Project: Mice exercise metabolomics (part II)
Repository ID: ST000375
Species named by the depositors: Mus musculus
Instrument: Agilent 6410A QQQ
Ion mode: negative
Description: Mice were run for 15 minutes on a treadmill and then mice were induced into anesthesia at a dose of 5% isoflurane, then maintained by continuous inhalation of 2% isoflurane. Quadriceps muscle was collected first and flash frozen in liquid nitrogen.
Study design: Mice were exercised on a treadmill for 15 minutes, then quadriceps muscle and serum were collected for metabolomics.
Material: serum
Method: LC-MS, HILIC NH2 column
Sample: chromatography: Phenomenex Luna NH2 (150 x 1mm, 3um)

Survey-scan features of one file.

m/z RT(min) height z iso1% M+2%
159.848 16.04 2.2e3 - - -
325.026 16.04 1.2e3 - - -
313.907 16.04 7.3e2 - - -
170.050 16.04 7.2e2 - - -
202.073 16.04 7.0e2 - - -
334.150 16.04 6.9e2 - - -
344.010 16.06 1.6e3 - - -
189.068 16.06 1.1e3 - - -
176.048 16.06 1.1e3 - - -
128.037 16.06 1.1e3 - - -
285.103 16.06 1.1e3 - - -
163.840 16.06 1.0e3 - - -
250.985 16.06 7.9e2 - - -
212.937 16.06 7.6e2 - - -
233.107 16.06 7.3e2 - - -
288.973 16.07 2.2e3 - - -
209.939 16.07 1.7e3 - - -
225.075 16.07 1.4e3 - - -
325.168 16.07 1.3e3 - - -
201.112 16.07 1.1e3 - - -
219.091 16.07 9.6e2 - - -
116.934 16.07 9.0e2 - - -
115.079 16.09 1.5e3 - - -
144.071 16.09 1.2e3 - - -
251.062 16.09 1.1e3 - - -
268.908 16.09 1.1e3 - - -
168.996 16.09 1.1e3 - - -
217.107 16.09 8.5e2 - - -
283.268 16.11 2.1e3 - - -
199.810 16.11 1.7e3 - - -
330.922 16.11 1.6e3 - - -
433.297 16.11 1.1e3 1 31 30
203.094 16.11 1.0e3 - - -
173.963 16.11 9.3e2 - - -
116.031 16.11 8.3e2 - - -
444.242 16.11 7.9e2 - - -
449.295 16.11 7.3e2 - - -
162.844 16.12 2.2e3 - - -
211.061 16.12 2.2e3 - - -
314.909 16.12 1.0e3 - - -
270.901 16.12 7.5e2 - - -
174.059 16.12 7.1e2 - - -
177.048 16.16 1.0e3 - - -
299.824 16.16 7.9e2 - - -
159.077 16.16 6.7e2 - - -
696.113 16.19 1.1e3 - - -
325.181 16.19 7.8e2 - - -
635.360 16.21 9.9e2 - - -
73.045 16.24 1.5e3 - - -
392.958 16.24 1.2e3 - - -
257.837 16.24 1.2e3 - - -
219.864 16.24 9.5e2 - - -
503.290 16.26 1.2e3 - - -
139.050 16.26 1.1e3 - - -
176.067 16.26 1.0e3 - - -
396.974 16.26 8.1e2 - - -
208.090 16.26 6.7e2 - - -
353.089 16.26 6.7e2 - - -
705.995 16.27 7.0e2 - - -
433.310 16.29 1.2e3 - - -
543.089 16.29 9.9e2 - - -
585.085 16.32 2.1e3 1 21 -
233.933 16.34 2.1e3 - - -
162.848 16.34 1.9e3 - - -
136.944 16.34 1.4e3 - - -
292.901 16.34 1.0e3 - - -
176.053 16.34 9.4e2 - - -
168.992 16.34 9.1e2 - - -
259.931 16.34 6.6e2 - - -
364.899 16.36 1.1e3 - - -
310.916 16.36 1.0e3 - - -
170.843 16.36 7.7e2 - - -
489.283 16.37 9.6e2 - - -
480.971 16.37 7.3e2 - - -
325.032 16.37 7.3e2 - - -
234.933 16.39 1.8e3 - - -
336.907 16.39 1.8e3 - - -
129.030 16.39 1.3e3 - - -
270.973 16.41 2.0e3 - - -
230.024 16.41 1.7e3 - - -
78.966 16.41 1.5e3 - - -
503.282 16.41 1.0e3 - - -
410.969 16.41 8.7e2 - - -
431.040 16.42 2.0e3 - - -
328.967 16.42 1.6e3 - - -
344.983 16.42 1.4e3 - - -
422.975 16.42 9.0e2 - - -
327.974 16.44 2.0e3 - - -
261.053 16.46 1.3e3 - - -
176.901 16.46 9.1e2 - - -
256.241 16.46 9.1e2 - - -
388.969 16.47 2.1e3 - - -
421.001 16.47 2.0e3 - - -
318.983 16.47 1.7e3 - - -
234.925 16.47 1.6e3 - - -
519.057 16.47 1.5e3 - - -
492.953 16.47 1.4e3 - - -
422.966 16.47 1.3e3 - - -
264.047 16.47 1.1e3 - - -
501.268 16.47 8.6e2 - - -
241.006 16.47 8.2e2 - - -
792.136 16.47 7.4e2 - - -
498.976 16.47 7.2e2 - - -
388.976 16.49 2.0e3 - - -
157.127 16.49 1.7e3 - - -
310.997 16.49 1.4e3 - - -
549.064 16.49 1.3e3 - - -
346.997 16.49 1.2e3 - - -
145.024 16.49 1.1e3 - - -
555.084 16.49 1.0e3 - - -
115.080 16.49 9.8e2 - - -
267.049 16.49 8.1e2 - - -
199.175 16.49 7.9e2 - - -
822.104 16.49 7.4e2 - - -
316.985 16.51 1.9e3 - - -
314.970 16.51 1.7e3 - - -
367.012 16.51 1.1e3 - - -
177.044 16.51 7.1e2 - - -
447.276 16.51 6.9e2 - - -
455.100 16.52 1.0e3 - - -
387.006 16.54 2.2e3 - - -
199.004 16.54 1.4e3 - - -
221.847 16.54 9.8e2 - - -
285.111 16.54 9.0e2 - - -
330.908 16.56 2.3e3 - - -
174.957 16.56 1.8e3 - - -
195.915 16.56 7.4e2 - - -
330.987 16.56 7.2e2 - - -
782.136 16.57 1.1e3 1 40 -
112.943 16.57 7.0e2 - - -
144.074 16.59 6.9e2 - - -
365.936 16.61 2.1e3 - - -
115.084 16.61 1.1e3 - - -
88.995 16.61 8.1e2 - - -
283.270 16.62 2.1e3 - - -
285.106 16.62 8.2e2 - - -
405.041 16.62 7.6e2 - - -
121.036 16.62 7.4e2 - - -
269.949 16.62 7.0e2 - - -
130.998 16.62 6.9e2 - - -
134.899 16.64 2.0e3 - - -
197.964 16.64 1.3e3 - - -
337.904 16.64 7.5e2 - - -
192.968 16.64 7.5e2 - - -
268.911 16.64 6.9e2 - - -
157.133 16.66 1.8e3 - - -
297.830 16.66 1.6e3 - - -
209.945 16.66 1.5e3 - - -
314.917 16.66 1.0e3 - - -
332.923 16.66 8.1e2 - - -
259.927 16.66 8.0e2 - - -
162.843 16.67 1.9e3 - - -
433.301 16.67 1.2e3 - - -
261.064 16.67 1.1e3 - - -
257.930 16.67 1.0e3 - - -
461.272 16.67 8.4e2 - - -
449.294 16.67 7.3e2 - - -
310.908 16.69 1.6e3 - - -
257.826 16.69 1.5e3 - - -
162.847 16.69 1.5e3 - - -
235.186 16.69 9.3e2 - - -
501.275 16.69 8.0e2 - - -
440.874 16.69 7.3e2 - - -
161.849 16.69 6.8e2 - - -
249.043 16.71 1.7e3 - - -
255.829 16.71 1.5e3 - - -
174.961 16.71 1.2e3 - - -
325.021 16.71 1.1e3 - - -
299.825 16.71 1.0e3 - - -
160.849 16.74 1.6e3 - - -
176.049 16.74 1.1e3 - - -
461.282 16.74 7.3e2 - - -
136.943 16.76 1.7e3 - - -
274.885 16.76 8.2e2 - - -
208.073 16.76 8.1e2 - - -
188.063 16.76 7.9e2 - - -
196.908 16.77 1.2e3 - - -
257.925 16.82 8.2e2 - - -
272.887 16.84 2.1e3 1 19 -
693.123 16.84 1.4e3 - - -
368.041 16.84 1.4e3 - - -
595.009 16.84 1.1e3 - - -
134.050 16.84 7.6e2 - - -
561.977 16.84 7.6e2 - - -
419.040 16.86 1.7e3 - - -
162.848 16.86 1.7e3 - - -
439.060 16.86 1.5e3 - - -
383.063 16.86 9.8e2 - - -
598.003 16.86 8.9e2 - - -
314.971 16.86 7.3e2 - - -
708.142 16.87 1.7e3 - - -
176.054 16.87 9.7e2 - - -
283.267 16.89 2.0e3 - - -
248.047 16.89 7.2e2 - - -
657.966 16.89 7.1e2 - - -
352.860 16.89 7.0e2 - - -
444.244 16.89 6.7e2 - - -
209.075 16.89 6.6e2 - - -
143.112 16.91 1.1e3 - - -
137.037 16.92 1.8e3 - - -
